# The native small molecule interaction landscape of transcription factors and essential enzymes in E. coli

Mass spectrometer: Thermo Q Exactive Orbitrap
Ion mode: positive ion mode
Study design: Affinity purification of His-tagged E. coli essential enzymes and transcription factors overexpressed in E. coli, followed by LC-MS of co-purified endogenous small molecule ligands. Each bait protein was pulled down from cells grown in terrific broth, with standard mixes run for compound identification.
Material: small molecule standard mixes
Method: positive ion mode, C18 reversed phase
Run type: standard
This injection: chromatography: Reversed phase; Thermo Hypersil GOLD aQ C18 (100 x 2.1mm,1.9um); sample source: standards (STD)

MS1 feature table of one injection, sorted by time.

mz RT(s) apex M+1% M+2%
210.936 239 3.3e4 - -
223.133 240 2.8e5 - -
661.172 240 1.3e5 - -
439.191 240 1.2e5 - -
227.128 240 5.8e4 - -
247.132 240 5.1e4 - -
231.174 240 4.6e4 - -
320.294 240 4.3e4 - -
225.148 241 3.8e5 11 -
558.118 241 1.7e5 34 -
429.248 241 1.5e5 - -
327.207 241 5.9e4 - -
342.189 241 4.3e4 - -
323.184 241 4.0e4 - -
322.951 241 3.7e4 - -
180.984 241 3.6e4 - -
295.892 241 3.1e4 - -
233.154 241 2.4e4 - -
694.368 242 1.9e5 50 -
247.079 242 1.2e5 - -
500.026 242 9.2e4 - -
607.063 242 9.1e4 - -
280.888 242 4.3e4 - -
256.263 242 4.3e4 - -
310.914 242 3.8e4 - -
198.185 243 3.6e5 - -
225.196 243 2.7e5 - -
179.107 243 2.5e5 - -
303.089 243 1.4e5 - -
245.175 243 1.3e5 - -
239.164 243 1.1e5 - -
341.287 243 1.0e5 - -
253.142 243 9.8e4 - -
724.339 243 9.0e4 - -
413.126 243 8.2e4 - -
167.143 243 8.1e4 - -
259.190 243 7.9e4 - -
285.078 243 7.3e4 - -
247.169 243 7.3e4 - -
231.159 243 6.5e4 - -
230.248 243 6.4e4 - -
197.117 243 3.8e4 - -
223.064 244 2.8e5 - -
449.207 244 2.4e5 - -
262.238 244 1.3e5 - -
290.139 244 1.2e5 - -
309.169 244 8.2e4 - -
202.217 244 7.9e4 - -
317.104 244 7.6e4 - -
739.133 244 5.7e4 - -
338.196 244 4.7e4 - -
241.038 244 4.4e4 - -
439.233 245 3.0e5 - -
235.133 245 1.8e5 - -
237.079 245 1.4e5 - -
225.043 245 1.3e5 - -
378.213 245 7.3e4 - -
222.112 245 6.6e4 - -
190.123 245 6.0e4 - -
235.096 245 5.4e4 - -
227.022 245 4.7e4 - -
249.148 245 2.8e4 - -
273.221 246 2.8e5 - -
503.196 246 2.8e5 43 -
430.156 246 2.8e5 51 -
301.216 246 2.6e5 - -
436.234 246 2.2e5 - -
600.128 246 1.8e5 - -
255.210 246 1.7e5 - -
697.251 246 1.4e5 - -
329.005 246 1.3e5 - -
327.007 246 1.2e5 - -
408.228 246 1.2e5 - -
457.242 246 1.2e5 - -
481.279 246 1.1e5 - -
205.122 246 1.0e5 - -
283.190 246 1.0e5 - -
463.269 246 1.0e5 - -
296.184 246 8.9e4 - -
541.086 246 8.8e4 - -
535.199 246 8.0e4 - -
419.225 246 6.8e4 - -
259.169 246 6.6e4 - -
609.062 246 6.3e4 - -
178.107 246 5.8e4 - -
239.058 246 5.2e4 - -
183.138 246 4.7e4 - -
159.117 246 4.5e4 - -
217.032 246 4.3e4 - -
191.143 246 4.0e4 - -
269.211 246 3.7e4 - -
224.063 246 3.7e4 - -
443.173 247 3.5e5 - -
457.150 247 3.5e5 - -
514.165 247 3.1e5 - -
431.107 247 3.0e5 - -
283.169 247 3.0e5 26 -
587.065 247 3.0e5 24 -
427.156 247 2.8e5 26 -
439.140 247 2.6e5 - -
305.189 247 2.6e5 - -
381.203 247 1.8e5 - -
471.166 247 1.8e5 - -
241.141 247 1.7e5 - -
181.158 247 1.7e5 - -
509.121 247 1.5e5 - -
500.149 247 1.4e5 - -
468.159 247 1.4e5 - -
472.153 247 1.3e5 - -
365.229 247 1.3e5 - -
595.047 247 1.1e5 - -
187.111 247 1.1e5 - -
199.169 247 1.0e5 - -
173.096 247 1.0e5 - -
486.170 247 1.0e5 - -
260.918 247 9.8e4 - -
347.219 247 9.4e4 - -
425.162 247 8.3e4 - -
169.101 247 8.0e4 - -
289.110 247 6.6e4 - -
411.146 247 6.1e4 - -
353.250 247 5.1e4 - -
241.216 247 4.3e4 - -
271.100 247 3.7e4 - -
294.994 247 3.5e4 - -
251.127 248 3.7e5 - -
379.166 248 2.2e5 - -
335.182 248 2.0e5 - -
319.103 248 1.6e5 - -
267.195 248 1.5e5 - -
226.951 248 1.4e5 - -
457.188 248 1.2e5 - -
265.158 248 9.2e4 - -
427.195 248 7.3e4 - -
317.007 248 6.9e4 - -
177.127 248 6.0e4 - -
175.112 248 5.6e4 - -
244.867 248 5.1e4 - -
211.169 248 4.9e4 - -
267.268 248 4.8e4 - -
213.148 248 4.3e4 - -
155.578 249 3.8e5 - -
371.115 249 3.1e5 - -
191.106 249 2.6e5 - -
313.146 249 2.6e5 - -
181.122 249 2.5e5 - -
156.610 249 2.4e5 - -
367.120 249 2.2e5 - -
183.080 249 1.3e5 - -
341.068 249 1.1e5 - -
443.118 249 1.0e5 - -
171.138 249 9.6e4 - -
219.101 249 9.2e4 - -
154.551 249 7.9e4 - -
234.127 249 6.7e4 - -
317.306 249 6.0e4 - -
424.118 249 5.7e4 - -
369.135 249 5.3e4 - -
353.231 249 3.5e4 - -
205.101 250 3.5e5 - -
267.101 250 3.2e5 - -
339.177 250 1.3e5 - -
357.205 250 1.2e5 - -
331.157 250 1.1e5 - -
329.177 250 8.5e4 - -
220.112 250 8.4e4 - -
299.185 250 7.8e4 - -
399.216 250 6.8e4 - -
321.099 250 4.2e4 - -
219.174 250 3.9e4 - -
165.054 251 3.5e5 - -
221.117 251 2.5e5 - -
333.114 251 2.4e5 - -
299.161 251 2.3e5 - -
319.135 251 2.2e5 - -
305.119 251 1.8e5 - -
382.139 251 1.3e5 - -
217.122 251 8.5e4 - -
163.111 251 7.9e4 - -
467.227 251 6.4e4 - -
485.238 252 1.9e5 - -
689.155 252 1.3e5 - -
315.313 252 1.3e5 - -
249.078 252 1.1e5 - -
507.220 252 7.7e4 - -
339.053 252 6.5e4 - -
256.089 252 5.7e4 - -
252.958 252 5.3e4 - -
179.143 252 4.8e4 - -
279.010 253 3.4e5 - -
321.004 253 2.8e5 - -
325.038 253 2.5e5 - -
382.013 253 2.1e5 - -
222.067 253 2.1e5 - -
468.930 253 2.0e5 - -
307.027 253 1.8e5 - -
350.024 253 1.4e5 - -
330.981 253 1.4e5 - -
312.971 253 1.3e5 - -
396.029 253 1.3e5 - -
